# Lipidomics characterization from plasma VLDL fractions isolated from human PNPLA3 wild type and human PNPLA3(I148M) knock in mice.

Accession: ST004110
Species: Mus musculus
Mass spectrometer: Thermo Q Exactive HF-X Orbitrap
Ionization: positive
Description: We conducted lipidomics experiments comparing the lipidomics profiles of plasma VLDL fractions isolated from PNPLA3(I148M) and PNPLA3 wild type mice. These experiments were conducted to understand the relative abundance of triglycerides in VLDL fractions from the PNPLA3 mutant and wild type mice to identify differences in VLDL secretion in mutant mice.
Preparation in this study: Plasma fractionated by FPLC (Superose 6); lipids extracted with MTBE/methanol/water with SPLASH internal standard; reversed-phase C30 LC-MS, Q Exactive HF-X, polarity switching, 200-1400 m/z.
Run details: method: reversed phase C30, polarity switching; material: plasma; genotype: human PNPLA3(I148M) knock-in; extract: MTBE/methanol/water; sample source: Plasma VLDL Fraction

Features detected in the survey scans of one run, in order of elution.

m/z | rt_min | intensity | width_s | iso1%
257.0704 | 25.40 | 2.0e5 | 26 | -
383.2401 | 25.40 | 2.0e5 | 6 | -
573.9009 | 25.40 | 2.0e5 | 16 | -
365.2660 | 25.40 | 1.9e5 | 10 | -
289.1166 | 25.42 | 4.2e5 | 62 | -
351.2501 | 25.42 | 4.1e5 | 17 | -
301.2232 | 25.42 | 4.0e5 | 13 | -
439.2411 | 25.42 | 3.9e5 | 6 | -
266.1972 | 25.42 | 3.5e5 | 18 | -
308.1826 | 25.42 | 3.3e5 | 11 | -
205.0749 | 25.42 | 3.3e5 | 9 | -
236.1506 | 25.42 | 3.3e5 | 24 | -
333.2032 | 25.42 | 3.1e5 | 10 | -
363.2135 | 25.42 | 3.0e5 | 9 | -
201.1711 | 25.42 | 3.0e5 | 30 | -
350.1932 | 25.42 | 2.9e5 | 8 | -
245.1071 | 25.42 | 2.8e5 | 66 | -
339.2501 | 25.42 | 2.6e5 | 18 | -
320.1828 | 25.42 | 2.5e5 | 7 | -
339.2614 | 25.42 | 2.5e5 | 9 | -
289.2385 | 25.42 | 2.5e5 | 15 | -
437.2252 | 25.42 | 2.3e5 | 7 | -
263.2230 | 25.42 | 2.2e5 | 9 | -
299.2078 | 25.42 | 2.1e5 | 12 | -
247.1392 | 25.42 | 1.6e5 | 6 | -
331.2238 | 25.43 | 4.3e5 | 18 | -
230.1864 | 25.43 | 3.5e5 | 11 | -
307.2239 | 25.43 | 3.3e5 | 15 | -
303.1925 | 25.43 | 2.3e5 | 9 | -
355.2450 | 25.43 | 2.1e5 | 13 | -
251.1980 | 25.43 | 1.7e5 | 8 | -
222.1350 | 25.45 | 4.0e5 | 17 | -
234.1348 | 25.45 | 3.3e5 | 16 | -
403.3178 | 25.45 | 3.0e5 | 16 | -
349.2708 | 25.45 | 3.0e5 | 12 | -
251.1614 | 25.45 | 2.8e5 | 29 | -
250.1661 | 25.45 | 2.8e5 | 19 | -
305.2446 | 25.45 | 2.6e5 | 20 | -
268.2130 | 25.45 | 2.1e5 | 8 | -
256.0868 | 25.45 | 2.1e5 | 18 | -
